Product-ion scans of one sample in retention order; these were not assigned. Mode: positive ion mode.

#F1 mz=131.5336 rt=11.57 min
121.9662(10.6);116.9721(5.4);115.9643(27.8);103.9558(1.8);100.0142(2.5);97.0100(42.6);88.0048(100.0);86.0969(1.9);85.0766(2.1)

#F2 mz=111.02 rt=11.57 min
98.9620(1.5);97.0100(29.8);96.0562(1.1);94.0657(1.5);88.0048(100.0);83.0611(1.0)

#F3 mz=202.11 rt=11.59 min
202.1088(14.5);179.0931(10.0);178.9596(17.6);175.0972(1.7);162.0891(1.8);161.0822(100.0);160.9487(2.0);134.0715(2.2);132.9668(9.2);128.9604(1.7);120.0560(2.8);114.9567(23.0);110.0623(1.5);93.0451(1.8)

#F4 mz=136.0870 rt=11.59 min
136.0869(100.0);121.0896(1.4);119.0606(6.7);109.0765(22.4);108.0810(1.9);107.0605(1.7);96.0688(14.9);95.0608(26.6);94.0659(1.7);91.0547(2.5)

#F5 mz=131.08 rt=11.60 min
131.0818(1.9);116.9722(5.7);115.9643(28.0);97.0099(30.3);88.0048(100.0)

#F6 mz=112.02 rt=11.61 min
107.0129(1.4);98.0076(43.5);97.0100(2.6);95.0608(2.3);89.0024(100.0);88.0048(5.0);85.0766(2.0)

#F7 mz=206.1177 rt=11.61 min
206.1173(100.0);189.1142(0.7);189.0907(16.3);165.1129(7.8);165.0911(8.3);164.1069(2.4);161.0961(3.8);149.0597(11.1);148.0868(11.0);147.0804(1.0);147.0534(0.6);143.0854(0.5);137.0595(0.7);124.0871(4.3);123.0442(11.5);122.0606(0.8);107.0607(6.5);83.0606(1.0)

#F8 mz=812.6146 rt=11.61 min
629.5471(6.3);607.5657(4.8);196.0725(3.9);195.0029(1.7);184.0733(100.0);146.9818(25.4);124.9997(2.7);109.1013(1.6);95.0859(1.8);86.0970(14.6);83.0863(1.3)

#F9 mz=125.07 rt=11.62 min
125.0711(100.0);108.0640(0.7);108.0561(0.5);107.0607(1.4);84.0450(31.8);83.0610(1.1)

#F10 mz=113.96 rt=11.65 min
113.9640(100.0);106.0501(1.2);100.0062(23.3);91.0011(49.3);90.9482(68.7);90.0013(2.3);83.0465(1.1);81.9961(2.0)

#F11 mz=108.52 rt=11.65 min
97.0098(6.4);95.0121(3.2);88.0046(19.5);86.0069(100.0);85.0075(35.5)

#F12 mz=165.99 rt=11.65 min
148.0866(1.6);142.9668(33.9);138.0808(3.4);133.9747(6.5);125.0712(5.2);124.9565(1.4);124.0871(52.1);120.0811(1.2);116.9722(17.7);115.9643(100.0);102.9564(1.3);98.9617(2.4);97.9539(1.2);84.9463(4.3);84.0450(4.9);83.9304(3.1)

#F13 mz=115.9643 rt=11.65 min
115.9644(100.0);98.9619(5.5);92.9486(27.4);91.7535(1.2)

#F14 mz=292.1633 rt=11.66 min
286.8834(16.3);269.0568(5.4);268.8720(23.1);250.8621(2.3);246.8841(47.3);242.8896(2.0);228.8756(100.0);219.8971(8.2);218.8938(5.0);210.8657(8.3);202.8994(17.0);201.8871(11.8);200.8826(5.1);184.8865(19.3);178.8783(4.8);167.8866(5.6);166.8776(2.1);116.9718(2.1)

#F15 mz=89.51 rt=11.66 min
87.5062(2.6);87.0045(100.0);86.5061(1.2)

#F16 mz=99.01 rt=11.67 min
97.0099(32.8);96.0099(5.1);90.9482(5.2);88.0047(100.0);87.0046(64.9);84.9461(4.8)

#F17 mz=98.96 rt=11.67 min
98.9616(5.0);97.0100(29.1);96.0097(4.7);90.9482(8.2);88.0048(77.9);87.0046(100.0);84.9462(3.7)

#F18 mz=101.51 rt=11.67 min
99.0065(43.1);98.0079(2.6);90.0012(100.0);89.0025(9.0);88.9392(3.0);88.0237(14.1);83.0499(1.3);80.9960(5.3)

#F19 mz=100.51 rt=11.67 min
98.0076(33.0);97.0099(1.5);89.0024(100.0);88.0047(5.6);86.9417(4.2)

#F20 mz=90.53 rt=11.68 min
88.0047(100.0);87.0045(2.6);84.9462(14.7)

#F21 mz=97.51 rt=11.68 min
95.0122(8.8);90.9485(2.2);89.9524(1.2);88.9530(5.7);86.0069(100.0)

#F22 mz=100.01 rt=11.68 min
98.0076(26.3);97.9539(3.9);97.0100(29.0);91.9422(1.0);89.0024(74.6);88.0047(100.0);86.9418(1.7);84.9464(4.1);83.0861(1.7)

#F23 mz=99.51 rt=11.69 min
97.9537(1.6);97.0099(29.9);88.0048(100.0);87.0047(6.3);84.9463(3.3)

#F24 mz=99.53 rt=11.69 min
97.9541(2.3);97.0100(34.0);88.0048(100.0);87.0046(3.9);84.9463(3.5)

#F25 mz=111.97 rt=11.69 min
111.9687(6.1);100.9572(2.1);98.0077(32.2);97.0101(2.4);89.0025(100.0);88.9529(3.4);88.0048(6.1);86.9417(1.1)

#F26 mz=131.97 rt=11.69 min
122.0196(12.7);121.9663(19.8);117.9597(7.5);116.9729(4.3);115.9643(21.0);113.9640(81.6);108.9141(4.3);104.0091(2.1);103.9558(5.6);100.0144(2.7);99.0036(5.2);98.0077(9.7);97.0100(22.5);90.9482(15.3);90.9038(100.0);89.0025(15.6);88.0048(60.8);86.0970(3.4)

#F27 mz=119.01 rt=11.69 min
113.9638(10.9);113.9403(2.4);110.9536(4.2);100.9572(2.1);97.0152(3.8);94.0126(12.3);91.0548(34.1);86.0094(2.4);85.9459(5.0);85.0074(100.0);83.9304(9.6)

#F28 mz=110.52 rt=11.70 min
108.9587(1.4);97.0100(7.2);96.0098(4.5);90.9482(3.8);88.0047(22.8);87.0046(100.0);85.0073(1.9)

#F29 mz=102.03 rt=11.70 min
100.0062(6.3);99.0064(17.4);91.0011(24.9);90.0012(70.9);88.9394(1.0);88.0237(100.0);85.0184(3.2);83.9304(1.4);81.9964(4.8);80.9958(2.9);80.0203(1.2)

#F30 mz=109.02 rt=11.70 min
95.0121(6.5);88.9529(3.3);86.0070(100.0)

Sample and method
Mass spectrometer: Q Exactive
Preparation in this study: Grown on ISP2 agar 6 days; extracted with butanol or methanol; Q Exactive LC-MS/MS.
Time: 6 days
Strain: J1074
Run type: medium control
Medium: ISP2 agar
Study: Streptomyces albus J1074
